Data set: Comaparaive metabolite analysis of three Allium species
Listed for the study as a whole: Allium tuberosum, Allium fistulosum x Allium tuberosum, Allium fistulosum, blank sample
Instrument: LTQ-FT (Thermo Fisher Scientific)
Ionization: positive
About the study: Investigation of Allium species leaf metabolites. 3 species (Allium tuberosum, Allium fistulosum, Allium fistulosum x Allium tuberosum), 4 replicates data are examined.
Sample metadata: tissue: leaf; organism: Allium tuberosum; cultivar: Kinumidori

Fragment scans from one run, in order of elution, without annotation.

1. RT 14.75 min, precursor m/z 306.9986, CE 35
BIG PEAKS (over 40%): 132.1565 266.0425 289.0432. MID-SIZE PEAKS (10 to 40%): 130.0984 260.9113 298.6975. SMALL PEAKS (up to 10%): 219.0082 234.9755 244.0636 259.0228 261.9761 262.9317 277.1030 278.9504 283.3484 290.1088 290.9990 298.0863.

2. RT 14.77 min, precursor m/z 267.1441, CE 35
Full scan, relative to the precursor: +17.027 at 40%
BIG PEAKS (over 40%): 105.1443 249.0575 250.9784 251.9985. MID-SIZE PEAKS (10 to 40%): 120.1575 130.1573 221.0105 238.8342. SMALL PEAKS (up to 10%): 87.1203 138.1846 145.0647 163.0325 177.0562 213.0800 223.1708 226.0618 231.0541 257.8316.

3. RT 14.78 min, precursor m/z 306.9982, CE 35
BIG PEAKS (over 40%): 265.8924. MID-SIZE PEAKS (10 to 40%): 132.1267 289.1640. SMALL PEAKS (up to 10%): 261.1100 278.8094 298.7228.

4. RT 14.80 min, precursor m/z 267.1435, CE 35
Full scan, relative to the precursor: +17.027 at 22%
BIG PEAKS (over 40%): 221.0254 249.0579 251.0376 252.0359. MID-SIZE PEAKS (10 to 40%): 120.1346 130.1302 162.9414 223.1349 238.9344. SMALL PEAKS (up to 10%): 127.1366 145.0635 204.1416 211.1726 225.9996 231.1617 238.1270 250.3066 253.0823.

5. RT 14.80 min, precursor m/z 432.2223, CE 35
BIG PEAKS (over 40%): 166.0834. MID-SIZE PEAKS (10 to 40%): 414.2717. SMALL PEAKS (up to 10%): 267.1118 269.9829 281.0725 299.1610 326.0961 327.1322 347.3346 365.9016 367.9919 386.0157 388.2257 396.0258 415.2562 415.9919 422.8974.

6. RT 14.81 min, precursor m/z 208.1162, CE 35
BIG PEAKS (over 40%): 152.1403 162.0420 190.0241 192.0304 193.0007. MID-SIZE PEAKS (10 to 40%): 133.0461 138.1688 145.1588 149.1702 151.1730 167.0905 180.1043 184.9949 187.0265 191.0220. SMALL PEAKS (up to 10%): 134.1337 176.1831 194.0542.

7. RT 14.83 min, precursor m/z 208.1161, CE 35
BIG PEAKS (over 40%): 162.1761 190.0334 192.0849 193.1168. MID-SIZE PEAKS (10 to 40%): 134.1744 138.0791 149.1393 151.0915 163.0768 164.0803 167.0724 176.1530 180.2011 184.8532 187.2260 191.1981 194.0692 198.8559.

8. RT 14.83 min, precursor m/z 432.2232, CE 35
BIG PEAKS (over 40%): 166.1765. MID-SIZE PEAKS (10 to 40%): 368.2326 414.0227. SMALL PEAKS (up to 10%): 269.8691 286.2363 326.2307 327.3283 342.2756 343.9207 366.0655 372.9284 386.0424 393.6750 397.2461 400.1500 415.4062 416.0841 423.4314.

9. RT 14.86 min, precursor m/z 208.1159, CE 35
BIG PEAKS (over 40%): 162.0432 190.0728 192.0149 193.0328. MID-SIZE PEAKS (10 to 40%): 138.1101 152.1369 163.0112 166.9548 176.0807 180.1141 185.0362 190.9949 193.9515. SMALL PEAKS (up to 10%): 145.0491 146.1732 148.9802 164.0676 195.0260.

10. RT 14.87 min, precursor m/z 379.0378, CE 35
BIG PEAKS (over 40%): 310.9432. MID-SIZE PEAKS (10 to 40%): 309.9726. SMALL PEAKS (up to 10%): 361.0764.

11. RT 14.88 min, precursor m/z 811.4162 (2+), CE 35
BIG PEAKS (over 40%): 680.1019 736.5748. MID-SIZE PEAKS (10 to 40%): 666.0663 737.6166 788.1109 1164.5769. SMALL PEAKS (up to 10%): 680.9968 722.3343 723.0284 727.7001 789.0075 793.1279 801.7657 1065.5088 1066.5093 1165.5454 1166.5959 1221.5771.

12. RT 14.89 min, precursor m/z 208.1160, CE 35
BIG PEAKS (over 40%): 162.1256 167.0805 184.9580 190.1371 192.0417 193.0447. MID-SIZE PEAKS (10 to 40%): 132.9687 134.0885 146.1461 149.1251 151.1414 152.1053 176.1091 180.0854 186.9213 191.0893 194.0318 195.2031.

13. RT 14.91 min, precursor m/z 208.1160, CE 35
BIG PEAKS (over 40%): 138.0712 162.0540 192.0752 193.0798. MID-SIZE PEAKS (10 to 40%): 148.9185 151.1438 152.1839 167.0664 180.1777 185.0246 190.0808 191.2088 194.0359 198.8707. SMALL PEAKS (up to 10%): 134.0576 146.1745 163.1580 176.1998.

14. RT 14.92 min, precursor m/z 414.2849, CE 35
BIG PEAKS (over 40%): 249.0705 345.9714. MID-SIZE PEAKS (10 to 40%): 165.9937 173.0661 325.8945 327.0415 339.7346 368.2003 372.9893 396.1064 397.0412 398.2054 399.1079. SMALL PEAKS (up to 10%): 252.1194 285.1799 348.1087 351.6995 404.8929.

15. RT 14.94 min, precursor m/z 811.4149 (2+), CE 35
BIG PEAKS (over 40%): 679.8172 680.6043 736.3400 736.9895. MID-SIZE PEAKS (10 to 40%): 666.0706 722.6442 788.1279 793.6738 1065.5146 1164.5884 1165.5515 1221.6060. SMALL PEAKS (up to 10%): 727.7831 801.7094 994.4851 1066.5498 1166.5682 1222.6609.

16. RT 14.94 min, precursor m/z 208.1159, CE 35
BIG PEAKS (over 40%): 152.1129 162.0867 184.9074 190.0813 192.0189 192.9810. MID-SIZE PEAKS (10 to 40%): 134.0882 138.0344 145.9650 149.0331 151.0012 165.9876 166.9498 176.0790 180.1564 191.2100 194.0316 199.0438.

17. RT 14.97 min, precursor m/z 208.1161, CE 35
BIG PEAKS (over 40%): 138.0070 190.1131 192.0197. MID-SIZE PEAKS (10 to 40%): 151.0773 152.1916 162.0166 165.9534 167.0733 176.1210 180.1314 184.8528 186.9942 191.0905 193.0197 194.0477. SMALL PEAKS (up to 10%): 164.1150 178.0797 195.1174.

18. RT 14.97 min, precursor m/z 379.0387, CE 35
BIG PEAKS (over 40%): 311.0074. MID-SIZE PEAKS (10 to 40%): 310.0624. SMALL PEAKS (up to 10%): 361.1513.

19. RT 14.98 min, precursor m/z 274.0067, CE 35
BIG PEAKS (over 40%): 231.9464 245.7287 250.8080 256.3007. MID-SIZE PEAKS (10 to 40%): 178.2297 201.0351 202.0580 203.1999 210.0636 216.0504 228.0709 230.2201 233.1508 248.1058 257.1265 258.2767. SMALL PEAKS (up to 10%): 213.1941 224.1210.

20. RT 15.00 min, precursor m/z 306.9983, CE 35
BIG PEAKS (over 40%): 265.8535. MID-SIZE PEAKS (10 to 40%): 260.8926 289.1157. SMALL PEAKS (up to 10%): 132.0572 204.9626 233.1669 244.1029 246.7677 248.8561 251.0778 269.7179 275.0949 275.7284 279.0187 280.0751 283.7988 288.1075 297.7015.

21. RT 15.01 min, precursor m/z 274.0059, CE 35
BIG PEAKS (over 40%): 246.1813 255.2090 256.0847. MID-SIZE PEAKS (10 to 40%): 161.0559 172.0387 196.0588 201.1792 203.1771 214.2270 228.0675 230.1115 231.8315 233.1173 245.2540 257.0429 258.8391 264.9081 272.1044.

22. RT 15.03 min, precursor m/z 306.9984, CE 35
BIG PEAKS (over 40%): 265.9603. MID-SIZE PEAKS (10 to 40%): 130.1440 260.9822 283.3461 288.7030 298.6741. SMALL PEAKS (up to 10%): 209.0069 217.0196 248.9974 259.0463 263.0847 269.7436 271.0807 275.7458 276.9623 278.8492 280.0691 284.1641.

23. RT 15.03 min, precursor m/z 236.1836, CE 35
BIG PEAKS (over 40%): 166.0576. MID-SIZE PEAKS (10 to 40%): 218.1161. SMALL PEAKS (up to 10%): 151.1978 180.2117 189.9283 207.9615 226.1546.

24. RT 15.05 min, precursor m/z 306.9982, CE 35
BIG PEAKS (over 40%): 265.8940 289.0920. MID-SIZE PEAKS (10 to 40%): 130.1630 261.0337 279.1662 297.9555 298.7587. SMALL PEAKS (up to 10%): 217.0827 226.1974 241.0339 243.7744 249.0620 262.2287 263.0844 270.9999 280.1319 283.0554 283.7702.

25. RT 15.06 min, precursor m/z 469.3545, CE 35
BIG PEAKS (over 40%): 307.1599 334.9901 381.8949 450.9463. MID-SIZE PEAKS (10 to 40%): 240.2319 321.2878 333.0150 337.2028 362.9754 411.4346 423.0390 424.1297 425.0582 427.8662 433.1988 440.3771 452.2895 460.0091.

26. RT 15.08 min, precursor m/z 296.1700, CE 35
BIG PEAKS (over 40%): 249.9881 277.9672 287.0799. MID-SIZE PEAKS (10 to 40%): 148.9886 222.1026 223.1305 239.9566 251.1194 252.1299 253.8215 255.0893 279.0056 279.9009 288.0259. SMALL PEAKS (up to 10%): 148.1777 268.1905 269.1993 296.1673.

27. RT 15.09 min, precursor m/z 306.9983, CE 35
BIG PEAKS (over 40%): 265.8797. MID-SIZE PEAKS (10 to 40%): 289.0975. SMALL PEAKS (up to 10%): 130.0987 205.1416 217.0511 243.8924 248.9529 261.1107 262.9324 278.9466 283.0573 283.8167 288.0773 297.9623 298.6763.

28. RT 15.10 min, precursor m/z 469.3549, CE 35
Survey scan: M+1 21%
BIG PEAKS (over 40%): 335.0107 382.0342 451.0297. MID-SIZE PEAKS (10 to 40%): 279.2049 307.1987 352.9848 376.9795 412.8553 422.7972 424.9827 452.2293. SMALL PEAKS (up to 10%): 289.2256 332.9542 336.0979 389.3152 411.1667 423.9669 438.9107.

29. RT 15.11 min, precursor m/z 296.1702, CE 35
BIG PEAKS (over 40%): 250.1308 277.9829. MID-SIZE PEAKS (10 to 40%): 149.1918 222.0539 223.1565 251.0344 255.0261 268.0017 280.0261 286.9114 288.0941. SMALL PEAKS (up to 10%): 188.2435 217.8596 225.1109 233.8317 240.0013 252.0426 279.1725.

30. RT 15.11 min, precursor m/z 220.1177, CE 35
BIG PEAKS (over 40%): 202.0806. MID-SIZE PEAKS (10 to 40%): 90.0597 184.1598. SMALL PEAKS (up to 10%): 72.0531 116.1285 174.1659.

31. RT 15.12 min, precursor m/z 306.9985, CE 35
BIG PEAKS (over 40%): 265.8719. SMALL PEAKS (up to 10%): 130.0705 242.7993 248.9875 261.0326 262.9399 269.7379 282.9144 283.7782 288.2582 289.1918 298.2303.

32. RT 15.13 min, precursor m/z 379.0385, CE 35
BIG PEAKS (over 40%): 310.1283 311.0232. SMALL PEAKS (up to 10%): 333.1093 361.1426.

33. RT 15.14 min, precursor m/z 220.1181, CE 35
BIG PEAKS (over 40%): 90.0775 202.1014. MID-SIZE PEAKS (10 to 40%): 184.1317. SMALL PEAKS (up to 10%): 72.1030 116.1075 174.1661.

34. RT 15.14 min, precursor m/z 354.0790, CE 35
BIG PEAKS (over 40%): 225.0250. MID-SIZE PEAKS (10 to 40%): 279.1504. SMALL PEAKS (up to 10%): 130.1385 177.1309 208.0308 335.9851.

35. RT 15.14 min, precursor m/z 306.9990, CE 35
BIG PEAKS (over 40%): 265.8425. MID-SIZE PEAKS (10 to 40%): 289.1355. SMALL PEAKS (up to 10%): 130.0351 242.7395 248.9188 261.0177 275.7370 288.3153.

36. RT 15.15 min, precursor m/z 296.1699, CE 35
BIG PEAKS (over 40%): 250.0962 278.0096. MID-SIZE PEAKS (10 to 40%): 222.1067 240.0924 255.0277 268.0838 279.0082 286.9140. SMALL PEAKS (up to 10%): 182.0934 209.1029 215.0225 223.1635 251.1974 252.1444 257.9820 260.0952 279.8579 281.2124.

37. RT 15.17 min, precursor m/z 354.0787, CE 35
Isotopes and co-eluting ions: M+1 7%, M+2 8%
BIG PEAKS (over 40%): 225.0099. MID-SIZE PEAKS (10 to 40%): 208.0684. SMALL PEAKS (up to 10%): 130.1250 177.1821 279.0739.

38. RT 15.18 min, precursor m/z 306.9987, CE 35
BIG PEAKS (over 40%): 266.0381 289.1882. MID-SIZE PEAKS (10 to 40%): 241.0382 249.0223 261.0474 263.0931 276.9557 278.8896 280.0315 288.2945 291.1425 297.1447 297.9207. SMALL PEAKS (up to 10%): 220.1438 237.1335 260.0290 270.0598 290.0373.

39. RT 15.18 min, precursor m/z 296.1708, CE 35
BIG PEAKS (over 40%): 277.9319. MID-SIZE PEAKS (10 to 40%): 222.0467 249.9999 279.2834 280.1272 296.1676. SMALL PEAKS (up to 10%): 111.1418 182.2132 203.7932 240.0651 251.0072 252.0287 253.1400 254.0239 255.0117 261.2349 268.2541 282.0539.

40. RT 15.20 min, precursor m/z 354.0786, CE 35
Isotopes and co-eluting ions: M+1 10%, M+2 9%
BIG PEAKS (over 40%): 225.0052. MID-SIZE PEAKS (10 to 40%): 207.9219 279.0305. SMALL PEAKS (up to 10%): 130.0919 177.0078.

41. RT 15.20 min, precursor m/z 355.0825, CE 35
BIG PEAKS (over 40%): 225.0124 225.9985. MID-SIZE PEAKS (10 to 40%): 177.0719 207.9348 280.0854. SMALL PEAKS (up to 10%): 130.1664 131.0792 178.0804 209.0136 279.1046 337.0502.

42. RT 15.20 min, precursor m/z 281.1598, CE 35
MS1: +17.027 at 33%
BIG PEAKS (over 40%): 265.0172. MID-SIZE PEAKS (10 to 40%): 266.0854. SMALL PEAKS (up to 10%): 235.1115 249.0862 263.0644.

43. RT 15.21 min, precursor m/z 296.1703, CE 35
BIG PEAKS (over 40%): 277.9138. MID-SIZE PEAKS (10 to 40%): 222.1091 250.0478 254.9573 279.0480. SMALL PEAKS (up to 10%): 209.1629 212.9338 230.0005 238.0486 240.0640 248.0132 252.0138 264.0777 268.0354 272.8994 279.9828 281.0510 287.3527.

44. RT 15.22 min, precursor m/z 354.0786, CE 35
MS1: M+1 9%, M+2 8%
BIG PEAKS (over 40%): 225.0406. MID-SIZE PEAKS (10 to 40%): 207.9464. SMALL PEAKS (up to 10%): 130.1438 177.0236 279.1323.

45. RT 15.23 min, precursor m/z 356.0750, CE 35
BIG PEAKS (over 40%): 225.0534 226.0961 227.0258. MID-SIZE PEAKS (10 to 40%): 209.9340 281.1065. SMALL PEAKS (up to 10%): 130.1348 177.0468 178.0600 179.0425 208.0032 208.9307 280.0043 338.0516.

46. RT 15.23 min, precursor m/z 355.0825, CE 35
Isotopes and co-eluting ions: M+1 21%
BIG PEAKS (over 40%): 225.0636 226.0522. MID-SIZE PEAKS (10 to 40%): 207.9832. SMALL PEAKS (up to 10%): 130.1477 177.0828 178.1435 208.9680 279.0999 280.1057 337.1888.

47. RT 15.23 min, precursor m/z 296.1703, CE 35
BIG PEAKS (over 40%): 277.9557. MID-SIZE PEAKS (10 to 40%): 222.1334 249.8184 252.2163 255.1820 269.1956 279.0779 279.9810. SMALL PEAKS (up to 10%): 210.2553 211.2701 221.0193 228.0278 238.0144 241.1325 251.1143 268.2584 273.0132 280.9603.

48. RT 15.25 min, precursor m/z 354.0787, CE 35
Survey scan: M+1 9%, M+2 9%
BIG PEAKS (over 40%): 225.0345. MID-SIZE PEAKS (10 to 40%): 207.9326 279.0371. SMALL PEAKS (up to 10%): 130.1443 177.1658 336.0503.

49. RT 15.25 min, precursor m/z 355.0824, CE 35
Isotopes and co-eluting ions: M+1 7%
BIG PEAKS (over 40%): 225.0545 226.0462. MID-SIZE PEAKS (10 to 40%): 207.9739. SMALL PEAKS (up to 10%): 130.1075 177.0455 178.1049 208.9572 279.0150 279.9710 337.0792.

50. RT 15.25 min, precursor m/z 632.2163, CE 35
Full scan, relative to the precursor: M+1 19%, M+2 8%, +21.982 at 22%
BIG PEAKS (over 40%): 558.8916. MID-SIZE PEAKS (10 to 40%): 614.5710. SMALL PEAKS (up to 10%): 316.2928 333.0662 407.0429 415.9855 424.7918 448.1699 533.5099 567.2798 568.0895 587.4494 596.2570 607.2831 613.3717 617.4933 619.3178 622.3107.

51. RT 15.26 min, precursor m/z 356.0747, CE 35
BIG PEAKS (over 40%): 226.1026 227.0290. MID-SIZE PEAKS (10 to 40%): 209.9520 225.0591 280.9939. SMALL PEAKS (up to 10%): 130.1090 177.0405 178.0515 179.1368 207.9739 209.0555 279.9815 338.0855.

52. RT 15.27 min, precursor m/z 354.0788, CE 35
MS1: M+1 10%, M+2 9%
BIG PEAKS (over 40%): 225.0602. MID-SIZE PEAKS (10 to 40%): 208.0239 279.0894. SMALL PEAKS (up to 10%): 130.1097 177.1467 336.1494.

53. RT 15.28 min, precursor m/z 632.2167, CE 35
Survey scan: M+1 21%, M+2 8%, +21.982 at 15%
BIG PEAKS (over 40%): 558.8765. MID-SIZE PEAKS (10 to 40%): 558.1281. SMALL PEAKS (up to 10%): 207.1197 354.0821 392.1355 407.2454 417.4520 473.1503 483.7175 490.6766 500.4482 515.9942 533.7691 538.7896 567.3931 613.3709 614.1229 619.0160.

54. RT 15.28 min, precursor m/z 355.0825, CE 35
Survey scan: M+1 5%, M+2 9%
BIG PEAKS (over 40%): 225.0488 226.0298. MID-SIZE PEAKS (10 to 40%): 207.9497. SMALL PEAKS (up to 10%): 130.0627 177.0531 178.1131 209.0161 279.0583 280.0405 337.0929.

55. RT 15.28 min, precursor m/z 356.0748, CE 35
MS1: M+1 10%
BIG PEAKS (over 40%): 225.0638 226.0782 227.0329. MID-SIZE PEAKS (10 to 40%): 210.1011 281.1147. SMALL PEAKS (up to 10%): 130.0658 177.0599 178.0752 179.1780 208.0236 209.1191 280.1126 337.1099 338.1067.

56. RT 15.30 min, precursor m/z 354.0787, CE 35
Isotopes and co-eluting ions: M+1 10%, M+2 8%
BIG PEAKS (over 40%): 225.0181. MID-SIZE PEAKS (10 to 40%): 208.0070 279.0766. SMALL PEAKS (up to 10%): 130.1669 177.0205.

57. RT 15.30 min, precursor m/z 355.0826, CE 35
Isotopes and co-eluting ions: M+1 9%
BIG PEAKS (over 40%): 225.0586 226.1074. MID-SIZE PEAKS (10 to 40%): 207.9754. SMALL PEAKS (up to 10%): 130.0914 177.0703 178.0894 208.9797 279.0102 280.0301 337.1017.

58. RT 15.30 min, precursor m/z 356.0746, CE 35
BIG PEAKS (over 40%): 226.0979 227.0407. MID-SIZE PEAKS (10 to 40%): 209.9611 225.0810 280.9549. SMALL PEAKS (up to 10%): 130.1460 177.0502 179.0962 207.9556 209.0554 279.9996 338.0599.

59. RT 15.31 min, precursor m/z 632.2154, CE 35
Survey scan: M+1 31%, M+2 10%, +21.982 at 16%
BIG PEAKS (over 40%): 558.7090. SMALL PEAKS (up to 10%): 468.6776 503.0170 515.4471 542.0034 596.1824 608.7541 613.3421 614.2971 615.1264 619.4070 622.3953.

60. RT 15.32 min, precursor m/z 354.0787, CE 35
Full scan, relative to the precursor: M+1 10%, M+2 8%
BIG PEAKS (over 40%): 225.0420. MID-SIZE PEAKS (10 to 40%): 208.0018. SMALL PEAKS (up to 10%): 130.1243 177.1406 279.1284.

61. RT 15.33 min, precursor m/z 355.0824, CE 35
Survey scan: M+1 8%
BIG PEAKS (over 40%): 225.0098 226.0013. MID-SIZE PEAKS (10 to 40%): 207.9882 208.9682 280.1351. SMALL PEAKS (up to 10%): 130.0915 131.1337 177.0796 178.1484 279.0440 337.0580.

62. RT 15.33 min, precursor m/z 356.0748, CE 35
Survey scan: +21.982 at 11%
BIG PEAKS (over 40%): 225.0855 226.1032 227.0489. MID-SIZE PEAKS (10 to 40%): 210.0536 281.1566. SMALL PEAKS (up to 10%): 130.1503 177.1059 178.0895 179.1449 207.9688 209.0002 278.9985 280.1953 338.0211.

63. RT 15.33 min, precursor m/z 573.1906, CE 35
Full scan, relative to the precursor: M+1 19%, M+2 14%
BIG PEAKS (over 40%): 407.0037. MID-SIZE PEAKS (10 to 40%): 314.9777 480.9503 554.3115 555.1140. SMALL PEAKS (up to 10%): 297.8988 353.9533 362.8372 424.5209 435.1525 444.1078 457.1633 458.1414 484.2477 527.0346 536.8680 543.6485 551.5589.

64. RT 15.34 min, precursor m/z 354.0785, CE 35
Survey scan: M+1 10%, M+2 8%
BIG PEAKS (over 40%): 225.0015. MID-SIZE PEAKS (10 to 40%): 207.9813 279.1793. SMALL PEAKS (up to 10%): 130.1521 177.0622.

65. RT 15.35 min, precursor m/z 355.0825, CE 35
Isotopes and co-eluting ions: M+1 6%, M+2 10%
BIG PEAKS (over 40%): 225.0117 225.9961. MID-SIZE PEAKS (10 to 40%): 177.0823 207.9675 280.0767. SMALL PEAKS (up to 10%): 130.1122 178.1614 208.9649 279.0229 337.0821.

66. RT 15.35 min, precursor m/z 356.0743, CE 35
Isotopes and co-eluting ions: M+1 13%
BIG PEAKS (over 40%): 225.9847 226.9673. MID-SIZE PEAKS (10 to 40%): 210.0519 225.0043 281.0140. SMALL PEAKS (up to 10%): 130.1371 177.0431 178.1326 179.0721 207.9056 209.0258 280.0384 338.1098.

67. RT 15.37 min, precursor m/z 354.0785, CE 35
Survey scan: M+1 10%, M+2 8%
BIG PEAKS (over 40%): 225.0049. MID-SIZE PEAKS (10 to 40%): 207.9805 279.0257. SMALL PEAKS (up to 10%): 130.1300 177.0949 336.1211.

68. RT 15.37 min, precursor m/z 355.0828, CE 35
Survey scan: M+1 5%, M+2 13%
BIG PEAKS (over 40%): 225.0825 226.0573. MID-SIZE PEAKS (10 to 40%): 207.9874 280.0663. SMALL PEAKS (up to 10%): 130.0099 131.1577 177.0490 178.0475 209.0333 278.9839 337.1089.

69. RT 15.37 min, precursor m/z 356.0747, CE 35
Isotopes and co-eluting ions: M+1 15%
BIG PEAKS (over 40%): 226.2367 227.0502. MID-SIZE PEAKS (10 to 40%): 209.8946 225.0762 281.0777. SMALL PEAKS (up to 10%): 130.1472 177.0850 179.0455 207.9760 208.9070 280.0118 338.1221.

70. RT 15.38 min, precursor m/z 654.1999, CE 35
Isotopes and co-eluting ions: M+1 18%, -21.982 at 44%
BIG PEAKS (over 40%): 354.0723 442.3779 607.1476 608.3458 635.6902. MID-SIZE PEAKS (10 to 40%): 407.9930 409.2234 413.4781 473.4036 507.0974 548.5647 565.5703 566.2750 573.5382 581.8894 594.0132 638.9541 640.0526.

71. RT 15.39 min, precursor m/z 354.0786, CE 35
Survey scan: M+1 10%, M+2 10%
BIG PEAKS (over 40%): 225.0244. MID-SIZE PEAKS (10 to 40%): 207.9803 279.0127. SMALL PEAKS (up to 10%): 130.1584 177.1177.

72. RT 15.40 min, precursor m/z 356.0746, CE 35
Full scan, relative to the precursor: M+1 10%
BIG PEAKS (over 40%): 227.0662. MID-SIZE PEAKS (10 to 40%): 210.0815 225.0677 226.0738 281.1241. SMALL PEAKS (up to 10%): 130.1361 177.1852 179.1815 208.0746 209.0403 280.0713 338.0878.

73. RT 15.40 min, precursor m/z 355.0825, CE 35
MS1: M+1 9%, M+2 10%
BIG PEAKS (over 40%): 224.9816 226.0684. MID-SIZE PEAKS (10 to 40%): 207.9527. SMALL PEAKS (up to 10%): 130.0818 177.0408 178.1542 208.9465 278.9690 280.1032.

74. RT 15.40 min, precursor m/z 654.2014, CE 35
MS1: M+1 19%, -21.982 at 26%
BIG PEAKS (over 40%): 354.1540 442.3911 608.3679 636.3154. MID-SIZE PEAKS (10 to 40%): 195.1226 485.2410 513.4163 559.0129 607.3809 622.7231 626.3495. SMALL PEAKS (up to 10%): 323.8679 380.2958 410.2053 414.2080 449.1746 488.0549 537.3315.
